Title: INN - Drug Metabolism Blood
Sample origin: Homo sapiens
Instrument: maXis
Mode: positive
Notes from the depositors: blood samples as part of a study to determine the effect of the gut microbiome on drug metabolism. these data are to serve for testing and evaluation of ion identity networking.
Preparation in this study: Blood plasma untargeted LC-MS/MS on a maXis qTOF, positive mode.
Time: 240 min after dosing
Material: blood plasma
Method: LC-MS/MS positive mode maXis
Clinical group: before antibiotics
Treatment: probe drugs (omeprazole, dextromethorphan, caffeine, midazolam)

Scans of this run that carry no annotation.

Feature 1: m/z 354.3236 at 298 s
331.303 → 100
313.294 → 40
354.318 → 37
117.073 → 18
147.088 → 17
85.103 → 13
191.144 → 13
350.895 → 12
77.004 → 12
269.235 → 12
339.274 → 11
330.956 → 11
149.100 → 11
253.283 → 11
200.134 → 10
350.322 → 10
224.944 → 9
217.207 → 9
188.983 → 9
230.138 → 9
251.277 → 9
132.091 → 8
332.302 → 8
333.314 → 7
175.037 → 7
131.087 → 7
314.303 → 7
331.252 → 7

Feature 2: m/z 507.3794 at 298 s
505.351 → 100
339.247 → 66
462.185 → 47
363.303 → 46
491.386 → 42
190.907 → 36
203.174 → 35
437.142 → 35
338.998 → 33
413.346 → 33
504.331 → 33
473.359 → 32
278.859 → 31
361.239 → 31
460.353 → 31
492.291 → 31
149.095 → 30
286.155 → 30
267.202 → 29
281.087 → 29
407.280 → 29
444.779 → 29
451.320 → 29
264.020 → 28
340.257 → 27
295.267 → 27
487.348 → 27
463.322 → 26

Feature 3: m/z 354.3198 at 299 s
331.302 → 100
354.320 → 27
313.293 → 25
332.296 → 16
147.084 → 15
131.091 → 12
95.014 → 12
159.122 → 9
314.306 → 9
295.284 → 8
139.091 → 8
325.820 → 7
213.027 → 7
261.225 → 7
299.103 → 6
333.318 → 6
85.102 → 6
184.889 → 6
75.025 → 6
77.004 → 6
101.041 → 6
132.094 → 6
182.133 → 6
261.076 → 6
285.253 → 6
113.075 → 5
210.986 → 5
121.067 → 5

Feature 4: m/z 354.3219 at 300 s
331.303 → 100
313.290 → 32
314.298 → 24
354.318 → 20
131.090 → 20
332.306 → 17
147.085 → 16
99.064 → 13
350.321 → 10
103.055 → 10
77.008 → 9
270.134 → 8
313.161 → 8
295.284 → 8
352.335 → 8
111.064 → 8
296.267 → 8
117.073 → 7
343.269 → 7
163.121 → 7
349.315 → 7
301.980 → 6
307.180 → 6
132.092 → 6
251.283 → 5
274.096 → 5
303.959 → 5
303.238 → 5

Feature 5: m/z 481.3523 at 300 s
481.350 → 100
465.357 → 19
339.255 → 16
429.337 → 14
479.327 → 11
403.360 → 9
449.363 → 9
277.218 → 8
454.205 → 8
120.053 → 7
243.216 → 7
479.233 → 7
133.100 → 7
306.246 → 7
229.015 → 7
267.211 → 7
346.239 → 7
448.401 → 7
212.945 → 6
349.155 → 6
405.338 → 6
320.250 → 6
185.112 → 6
437.133 → 6
259.176 → 6
349.244 → 6
86.099 → 6
331.222 → 6

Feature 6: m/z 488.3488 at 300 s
379.290 → 100
443.346 → 100
137.103 → 98
277.252 → 96
391.951 → 89
109.105 → 87
184.879 → 80
369.279 → 80
125.132 → 78
255.206 → 76
485.340 → 76
406.373 → 74
268.218 → 68
277.223 → 68
431.380 → 68
471.344 → 68
387.254 → 67
486.246 → 67
295.107 → 63
429.130 → 63
467.357 → 63
108.095 → 61
127.075 → 61
219.130 → 61
281.241 → 61
345.005 → 61
421.752 → 61
227.142 → 59

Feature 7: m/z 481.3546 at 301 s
481.350 → 100
479.337 → 35
347.153 → 11
458.180 → 10
259.244 → 9
210.159 → 9
340.243 → 9
80.946 → 8
192.006 → 8
331.267 → 7
277.180 → 7
339.246 → 7
355.258 → 7
371.984 → 7
337.237 → 6
419.321 → 6
231.206 → 6
295.202 → 6
365.265 → 6
479.412 → 6
208.058 → 6
423.147 → 6
465.359 → 6
395.721 → 5
419.106 → 5
429.338 → 5
259.214 → 5
373.795 → 5

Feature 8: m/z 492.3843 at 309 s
489.358 → 100
457.367 → 30
490.369 → 19
473.366 → 13
437.338 → 12
211.148 → 12
415.896 → 11
458.369 → 10
109.098 → 10
173.132 → 10
132.088 → 10
430.180 → 10
138.138 → 10
145.102 → 10
442.242 → 10
444.311 → 10
355.259 → 9
253.249 → 9
419.310 → 9
429.366 → 9
474.378 → 9
346.240 → 9
233.230 → 8
190.165 → 8
219.143 → 8
195.025 → 8
243.168 → 8
313.219 → 8

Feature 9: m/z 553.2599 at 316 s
553.256 → 100
550.629 → 43
551.629 → 24
537.405 → 17
162.887 → 14
551.592 → 14
382.157 → 13
200.945 → 12
109.101 → 12
203.175 → 12
288.139 → 11
99.077 → 11
362.293 → 11
441.200 → 11
470.233 → 11
521.282 → 10
345.119 → 10
317.104 → 9
369.278 → 9
512.850 → 9
133.101 → 9
297.128 → 9
487.290 → 9
337.169 → 8
507.274 → 8
505.326 → 8
427.138 → 8
160.993 → 7

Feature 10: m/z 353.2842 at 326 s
331.305 → 100
313.291 → 81
145.017 → 37
177.007 → 36
93.038 → 34
351.247 → 34
99.064 → 33
332.302 → 30
131.089 → 30
330.837 → 28
116.985 → 24
333.300 → 24
199.010 → 24
320.319 → 22
351.324 → 21
275.112 → 20
187.027 → 20
203.018 → 20
313.211 → 20
89.044 → 19
100.067 → 19
132.092 → 19
227.226 → 19
147.082 → 18
171.036 → 18
349.131 → 18
111.116 → 17
313.169 → 17

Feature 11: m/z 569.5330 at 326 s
569.532 → 100
311.294 → 4
310.324 → 3
566.625 → 3
567.318 → 3
282.275 → 3
317.249 → 3
504.176 → 2
81.069 → 2
305.204 → 2
181.031 → 2
293.289 → 2
145.071 → 2
313.296 → 2
377.194 → 2
497.431 → 2
235.128 → 2
309.321 → 2
361.279 → 2
383.155 → 2
508.287 → 2
567.387 → 2
407.318 → 2
489.247 → 2
507.170 → 2
295.212 → 2
295.291 → 2
323.134 → 2

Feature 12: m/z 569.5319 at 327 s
569.532 → 100
527.299 → 12
299.301 → 7
339.171 → 7
551.520 → 6
425.281 → 5
106.057 → 5
149.098 → 5
566.570 → 4
567.382 → 4
503.014 → 4
506.342 → 4
314.764 → 4
436.787 → 4
567.577 → 4
121.105 → 4
277.215 → 4
311.316 → 4
351.180 → 4
291.093 → 4
292.910 → 4
336.157 → 4
504.309 → 4
425.415 → 3
459.363 → 3
285.811 → 3
331.320 → 3
395.207 → 3

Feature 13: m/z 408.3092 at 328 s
250.183 → 100
406.334 → 49
221.177 → 44
362.301 → 27
163.153 → 21
220.165 → 17
122.058 → 15
248.158 → 15
110.023 → 14
236.164 → 14
94.030 → 14
360.328 → 12
369.194 → 12
81.016 → 12
207.159 → 11
356.008 → 11
406.383 → 10
161.135 → 10
266.180 → 10
317.245 → 10
381.360 → 9
356.802 → 9
112.988 → 9
209.247 → 9
344.942 → 7
209.192 → 6
346.282 → 6
380.208 → 6

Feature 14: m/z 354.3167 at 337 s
354.319 → 100
331.303 → 99
332.312 → 66
313.295 → 59
349.309 → 28
77.005 → 23
295.278 → 23
145.104 → 21
95.017 → 17
314.287 → 17
117.078 → 15
131.087 → 15
342.050 → 11
230.158 → 10
161.098 → 10
99.062 → 10
272.258 → 10
111.060 → 9
128.099 → 9
80.945 → 9
321.180 → 9
133.965 → 8
117.052 → 8
338.315 → 8
85.101 → 8
113.075 → 8
121.077 → 7
223.213 → 7

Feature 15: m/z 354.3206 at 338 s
331.303 → 100
313.286 → 34
117.073 → 26
147.084 → 24
349.309 → 23
113.076 → 17
99.063 → 16
332.320 → 15
251.277 → 10
284.815 → 10
109.052 → 10
85.101 → 9
85.050 → 9
289.129 → 9
315.306 → 9
352.351 → 9
90.977 → 9
150.109 → 9
77.005 → 8
113.135 → 8
129.100 → 8
154.168 → 8
339.117 → 8
95.019 → 7
114.028 → 7
279.165 → 7
296.278 → 7
174.067 → 6

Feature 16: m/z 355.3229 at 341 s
331.302 → 100
332.307 → 99
313.293 → 66
117.072 → 46
314.297 → 36
129.078 → 24
295.278 → 20
127.096 → 19
77.004 → 16
353.297 → 16
85.106 → 14
101.046 → 14
113.080 → 13
147.082 → 13
211.093 → 12
152.951 → 12
293.268 → 12
333.172 → 11
337.246 → 11
150.113 → 11
257.213 → 11
115.964 → 10
349.324 → 10
353.214 → 10
349.814 → 9
111.064 → 9
132.087 → 9
301.217 → 9

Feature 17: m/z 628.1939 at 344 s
371.103 → 100
355.070 → 69
356.068 → 35
223.066 → 33
357.069 → 29
372.094 → 29
445.122 → 26
373.102 → 23
299.065 → 23
266.997 → 20
224.066 → 19
207.033 → 16
281.055 → 14
373.074 → 12
285.007 → 12
225.046 → 11
392.200 → 11
626.456 → 11
155.026 → 10
281.143 → 10
339.372 → 10
394.304 → 9
316.091 → 8
322.283 → 8
359.051 → 8
369.821 → 8
276.851 → 8
430.077 → 7

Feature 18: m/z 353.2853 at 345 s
351.250 → 100
313.286 → 61
186.050 → 45
351.176 → 40
256.058 → 39
147.084 → 37
225.111 → 37
351.000 → 33
331.915 → 31
183.023 → 29
269.978 → 29
131.088 → 28
330.120 → 22
115.090 → 21

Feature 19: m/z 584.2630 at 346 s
299.140 → 100
584.263 → 27
286.132 → 18
300.144 → 18
287.137 → 4
297.124 → 3
271.144 → 3
227.118 → 2

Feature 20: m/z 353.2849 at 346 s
331.303 → 100
351.247 → 37
158.963 → 30
125.985 → 26
111.854 → 23
113.075 → 23
183.046 → 23
168.179 → 22
351.168 → 21
255.083 → 21
89.042 → 19
153.054 → 18
261.223 → 17
126.136 → 16
350.273 → 16
263.160 → 15
276.877 → 14
77.004 → 14
218.869 → 14
313.286 → 14
351.348 → 14
95.015 → 11
282.954 → 11
349.324 → 11

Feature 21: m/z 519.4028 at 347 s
239.162 → 100
519.405 → 97
240.166 → 34
303.228 → 33
190.903 → 14
272.940 → 11
321.242 → 11
516.381 → 10
503.410 → 9
389.337 → 8
111.119 → 8
350.016 → 7
357.313 → 7
378.263 → 7
459.429 → 7
179.086 → 7
495.160 → 7
475.206 → 6
517.398 → 6
172.034 → 6
444.322 → 6
454.107 → 6
165.199 → 6
237.064 → 6
241.158 → 6
363.250 → 6
405.366 → 6
463.301 → 6

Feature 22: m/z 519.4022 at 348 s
239.163 → 100
519.403 → 100
303.230 → 43
517.386 → 39
240.169 → 25
111.044 → 15
237.147 → 14
147.063 → 13
517.433 → 11
494.223 → 11
268.883 → 10
447.281 → 9
207.175 → 9
224.922 → 9
267.184 → 9
496.445 → 9
213.982 → 9
123.112 → 8
215.886 → 8
217.160 → 8
357.352 → 8
407.047 → 8
316.779 → 8
403.297 → 8
295.226 → 8
284.015 → 7
429.141 → 7
434.002 → 7

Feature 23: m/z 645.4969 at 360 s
645.491 → 100
427.247 → 14
643.995 → 12
616.308 → 11
153.005 → 10
369.156 → 10
643.721 → 10
476.293 → 9
190.901 → 9
210.114 → 9
555.662 → 9
627.488 → 8
165.163 → 8
604.494 → 8
638.392 → 7
408.282 → 7
577.243 → 6
608.220 → 6
308.774 → 6
458.713 → 6
643.422 → 6
344.765 → 5
385.159 → 5
609.514 → 5
368.785 → 5
642.473 → 5
643.307 → 5
636.430 → 4

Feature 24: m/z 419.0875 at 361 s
419.088 → 100
82.944 → 13
417.193 → 12
401.073 → 11
356.051 → 9
162.905 → 9
373.046 → 8
303.042 → 8
149.025 → 8
190.900 → 8
417.374 → 8
80.051 → 8
108.051 → 8
352.840 → 7
403.082 → 7
80.950 → 7
298.042 → 7
391.136 → 6
400.062 → 6
417.299 → 6
300.809 → 6
242.845 → 6
326.019 → 6
327.014 → 6
394.093 → 5
248.905 → 5
107.968 → 5
261.113 → 5

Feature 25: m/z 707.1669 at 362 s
707.172 → 100
300.080 → 6
447.122 → 6
373.082 → 5
448.120 → 5
576.755 → 5
224.062 → 4
223.063 → 4
285.145 → 4
616.840 → 4
217.966 → 4
209.063 → 4
407.897 → 4
506.136 → 4
372.104 → 4
579.805 → 4
297.090 → 3
225.046 → 3
665.762 → 3
263.996 → 3
299.060 → 3
366.778 → 3
182.983 → 3
373.137 → 3
381.223 → 3
314.776 → 3
343.012 → 3
355.089 → 3

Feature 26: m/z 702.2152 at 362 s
355.070 → 100
299.062 → 68
371.102 → 65
445.120 → 64
447.116 → 38
431.088 → 38
446.124 → 34
223.061 → 33
359.030 → 29
356.067 → 28
281.052 → 28
222.082 → 27
298.090 → 25
225.045 → 25
297.081 → 25
542.736 → 23
149.046 → 19
418.991 → 19
494.919 → 19
227.134 → 19
415.028 → 19
429.076 → 19
81.031 → 18
285.012 → 18
167.057 → 18
221.090 → 16
430.091 → 16
698.942 → 16

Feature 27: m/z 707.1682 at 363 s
707.168 → 100
224.062 → 4
433.088 → 4
372.106 → 4
225.037 → 4
286.016 → 3
355.079 → 3
357.069 → 3
381.765 → 3
368.791 → 3
373.100 → 3
223.068 → 3
282.817 → 3
404.928 → 3
307.022 → 2
473.358 → 2
584.655 → 2
190.897 → 2
202.008 → 2
220.889 → 2
416.735 → 2
302.801 → 2
299.079 → 2
371.117 → 2
446.128 → 2
452.090 → 2
539.855 → 2
704.462 → 2

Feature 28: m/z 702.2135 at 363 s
371.103 → 100
355.070 → 45
356.070 → 39
223.063 → 32
299.062 → 28
445.119 → 25
446.126 → 25
297.087 → 23
281.050 → 21
357.068 → 21
285.818 → 19
429.079 → 18
208.033 → 18
342.009 → 18
430.091 → 13
359.026 → 13
372.110 → 13
682.592 → 13
298.092 → 13
699.295 → 12
167.062 → 12
267.001 → 12
225.055 → 12
429.131 → 11
301.077 → 11
476.655 → 11
364.776 → 10
358.074 → 10

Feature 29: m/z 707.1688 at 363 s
707.168 → 100
432.089 → 4
447.124 → 3
374.105 → 3
431.085 → 3
444.718 → 3
656.556 → 3
190.899 → 3
357.065 → 3
150.042 → 2
282.879 → 2
372.972 → 2
236.116 → 2
344.961 → 2
448.882 → 2
543.718 → 2
116.966 → 2
160.040 → 2
372.108 → 2
373.100 → 2
613.796 → 2
625.675 → 2
135.825 → 2
430.065 → 2
434.085 → 2
198.863 → 2
431.038 → 2
341.121 → 2

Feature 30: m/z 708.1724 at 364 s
708.165 → 100
289.943 → 12
371.104 → 10
300.090 → 10
541.382 → 9
184.073 → 8
452.153 → 8
643.941 → 8
318.787 → 8
329.089 → 8
202.155 → 8
308.823 → 8
377.837 → 8
424.978 → 8
615.516 → 8
132.988 → 7
299.065 → 7
373.104 → 7
507.312 → 7
374.912 → 7
703.955 → 7
538.842 → 7
431.109 → 7
489.932 → 7
284.811 → 6
306.891 → 6
363.073 → 6
706.514 → 6

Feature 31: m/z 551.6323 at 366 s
551.631 → 100
381.295 → 20
298.335 → 9
296.256 → 9
296.299 → 9
158.968 → 8
380.318 → 8
249.180 → 8
405.880 → 8
133.085 → 7
269.081 → 7
279.880 → 7
302.784 → 7
303.828 → 6
531.447 → 6
208.911 → 6
216.922 → 6
353.259 → 6
190.892 → 6
282.285 → 6
519.429 → 5
271.047 → 5
515.450 → 5
218.916 → 5
401.087 → 5
342.777 → 4
459.001 → 4
512.964 → 4

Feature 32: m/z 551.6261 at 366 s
282.282 → 100
295.273 → 68
298.101 → 36
343.751 → 32
498.839 → 31
531.439 → 29
298.340 → 28
212.844 → 27
284.286 → 26
501.479 → 25
422.767 → 24
509.276 → 24
225.881 → 23
107.965 → 22
446.717 → 22
351.209 → 21
471.365 → 21
317.290 → 20
375.285 → 20
435.331 → 19
549.057 → 19
440.686 → 16

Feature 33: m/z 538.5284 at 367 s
282.280 → 100
299.308 → 93
283.282 → 37
281.297 → 26
300.315 → 11
536.606 → 9
284.262 → 6
491.813 → 6
489.806 → 6
180.915 → 5
383.809 → 5
221.080 → 5
260.136 → 5
175.034 → 5
284.817 → 5
298.280 → 5
401.249 → 5
285.303 → 5
302.318 → 5
397.191 → 5
311.288 → 4
340.898 → 4
223.074 → 4
342.780 → 4
312.206 → 4
380.203 → 4
495.002 → 4
180.176 → 4

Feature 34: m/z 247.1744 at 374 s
124.087 → 100
125.091 → 13
148.087 → 11
235.900 → 4
118.971 → 3
230.140 → 3
107.967 → 2
232.855 → 2
80.949 → 2
83.061 → 2
206.101 → 2

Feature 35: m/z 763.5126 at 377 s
101.072 → 100
190.908 → 20
663.443 → 11
102.066 → 10
215.122 → 10
267.026 → 9
208.885 → 9
467.329 → 9
593.516 → 8
596.024 → 8
101.048 → 8
400.993 → 8
596.965 → 8
374.734 → 7
392.797 → 7
530.255 → 7
421.730 → 7
554.670 → 7
679.138 → 7
685.416 → 7
719.402 → 7
290.869 → 7
557.232 → 7
610.861 → 7
721.359 → 7
621.267 → 6
760.059 → 6
534.512 → 6

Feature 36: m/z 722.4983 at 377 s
685.437 → 100
686.440 → 16
663.449 → 12
607.389 → 5
495.270 → 5
664.469 → 3
496.252 → 3
107.967 → 3
80.945 → 2
352.213 → 2

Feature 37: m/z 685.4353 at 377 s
685.438 → 100
496.267 → 1

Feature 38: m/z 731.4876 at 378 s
686.440 → 100
687.446 → 92
688.452 → 24
284.820 → 13
330.760 → 13
565.740 → 13
308.939 → 12
111.083 → 12
513.321 → 12
207.006 → 11
223.912 → 11
300.885 → 11
180.875 → 10
239.094 → 10
283.818 → 10
295.888 → 10
208.911 → 9
450.236 → 9
728.884 → 9
234.967 → 9
280.975 → 9
243.846 → 8
492.685 → 8
162.014 → 8
498.959 → 8
526.452 → 8
556.235 → 8
682.456 → 8

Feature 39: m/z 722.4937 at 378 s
685.436 → 100
686.440 → 34
663.453 → 11
607.392 → 8
495.269 → 5
686.389 → 5
551.340 → 4
664.459 → 4
609.404 → 4
184.891 → 3
685.343 → 3
687.434 → 3
552.338 → 3
383.137 → 3
571.749 → 2
703.443 → 2

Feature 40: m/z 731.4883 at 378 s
687.443 → 100
686.434 → 42
688.444 → 37
284.817 → 18
720.426 → 14
427.728 → 12
339.008 → 11
271.091 → 10
682.927 → 10
247.119 → 9
310.786 → 9
692.921 → 8
248.173 → 8
395.919 → 8
712.989 → 8
727.703 → 8
307.873 → 7
391.096 → 7
394.279 → 7
686.273 → 7
256.829 → 7
344.771 → 7
355.145 → 7
729.466 → 7
218.922 → 7
416.977 → 7
686.884 → 7
575.633 → 6

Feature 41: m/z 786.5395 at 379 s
124.089 → 100
663.458 → 39
284.816 → 33
551.328 → 24
184.073 → 20
190.904 → 19
293.883 → 17
681.038 → 16
481.237 → 15
209.076 → 14
125.090 → 13
258.907 → 13
684.686 → 12
222.036 → 12
670.905 → 12
724.244 → 12
618.732 → 11
439.189 → 11
655.185 → 11
670.768 → 11
283.122 → 11
576.910 → 11
766.439 → 11
252.873 → 10
515.951 → 10
600.318 → 10
123.090 → 10
332.806 → 10

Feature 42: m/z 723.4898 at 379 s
685.437 → 100
686.439 → 34
663.452 → 14
687.442 → 7
664.459 → 6
607.388 → 5
665.469 → 2

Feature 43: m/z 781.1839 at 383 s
781.191 → 100
372.107 → 13
184.070 → 13
371.106 → 8
80.949 → 7
600.702 → 7
284.808 → 7
663.452 → 7
286.022 → 6
299.064 → 6
446.114 → 6
180.963 → 6
445.126 → 6
341.027 → 5
304.980 → 5
401.240 → 5
511.808 → 5
431.087 → 5
355.074 → 5
430.092 → 5
116.105 → 4
540.677 → 4
400.733 → 4
448.116 → 4
476.958 → 4
778.656 → 4
731.546 → 4
315.932 → 4

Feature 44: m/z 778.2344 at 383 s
355.077 → 100
342.022 → 51
447.121 → 48
503.118 → 47
445.106 → 37
281.049 → 33
430.081 → 29
184.070 → 29
297.086 → 28
342.771 → 28
290.824 → 27
446.109 → 27
118.967 → 25
359.001 → 25
663.567 → 24
371.101 → 22
224.060 → 21
420.984 → 21
189.927 → 20
275.020 → 20
298.083 → 20
226.039 → 20
345.839 → 20
430.865 → 20
181.951 → 19
341.011 → 19
356.065 → 19
359.033 → 19

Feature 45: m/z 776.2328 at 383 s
371.098 → 100
355.072 → 65
373.101 → 55
281.051 → 42
445.122 → 35
266.997 → 34
223.065 → 30
300.071 → 27
356.065 → 27
299.076 → 27
341.020 → 25
416.029 → 25
342.766 → 23
360.029 → 23
297.083 → 22
431.110 → 21
285.012 → 19
107.872 → 16
372.095 → 16
238.912 → 15
448.118 → 15
437.683 → 15
567.180 → 15
287.903 → 14
776.231 → 14
250.855 → 14
371.061 → 14
424.991 → 14

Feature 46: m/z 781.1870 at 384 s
781.188 → 100
372.097 → 6
447.122 → 5
446.121 → 5
356.088 → 4
223.063 → 4
371.100 → 4
779.213 → 4
741.801 → 4
117.092 → 4
225.061 → 4
445.113 → 3
389.107 → 3
353.263 → 3
400.724 → 3
520.140 → 3
184.075 → 3
355.066 → 3
192.897 → 3
463.277 → 3
80.947 → 2
379.178 → 2
505.129 → 2
507.104 → 2
778.946 → 2
779.036 → 2
286.013 → 2
506.058 → 2

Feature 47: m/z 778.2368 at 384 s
445.122 → 100
371.105 → 88
359.030 → 70
356.072 → 63
223.069 → 62
373.106 → 56
446.123 → 55
355.069 → 51
357.068 → 40
372.102 → 38
299.058 → 35
167.057 → 33
503.119 → 33
608.021 → 33
82.946 → 32
250.109 → 30
331.913 → 30
282.046 → 29
546.648 → 28
145.082 → 27
482.833 → 27
608.726 → 27
429.093 → 27
281.049 → 26
286.843 → 26
344.970 → 26
360.020 → 26
610.950 → 26

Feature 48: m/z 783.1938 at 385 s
781.187 → 100
783.184 → 63
781.128 → 17
184.077 → 12
374.102 → 11
551.667 → 8
283.036 → 8
403.736 → 7
449.121 → 7
449.753 → 7
370.988 → 7
715.959 → 6
269.041 → 6
307.149 → 6
678.528 → 6
184.990 → 6
333.009 → 6
498.401 → 6
518.968 → 6
553.253 → 6
570.205 → 6
614.218 → 6
624.652 → 6
190.880 → 5
287.699 → 5
316.970 → 5
352.744 → 5
446.297 → 5

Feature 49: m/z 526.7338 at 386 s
190.905 → 100
82.946 → 12
149.138 → 12
192.923 → 12
200.859 → 11
80.948 → 11
209.913 → 11
107.966 → 10
206.916 → 10
226.949 → 10
507.417 → 10
523.525 → 10
123.929 → 9
235.137 → 9
202.987 → 9
361.281 → 9
440.820 → 9
191.017 → 9
273.873 → 9
256.815 → 8
342.790 → 8
358.822 → 7
412.009 → 7
324.815 → 7
362.920 → 7
512.382 → 7
330.178 → 7
353.262 → 7

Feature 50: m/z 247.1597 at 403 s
124.087 → 100
80.946 → 12
148.087 → 6
235.892 → 4
117.965 → 3
125.083 → 3
241.880 → 3
126.115 → 3
188.993 → 3
149.082 → 2
119.956 → 2
124.059 → 2
180.953 → 2

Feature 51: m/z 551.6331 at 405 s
551.631 → 100
298.344 → 27
206.900 → 19
386.252 → 16
190.902 → 14
267.225 → 14
549.300 → 13
381.290 → 13
270.150 → 12
549.620 → 12
219.027 → 12
332.309 → 11
387.131 → 11
297.312 → 10
265.098 → 9
364.787 → 8
96.922 → 8
216.921 → 8
302.800 → 8
494.811 → 8
412.999 → 7
299.307 → 7
360.766 → 7
448.183 → 7
468.906 → 7
381.185 → 7
298.296 → 6
391.989 → 6
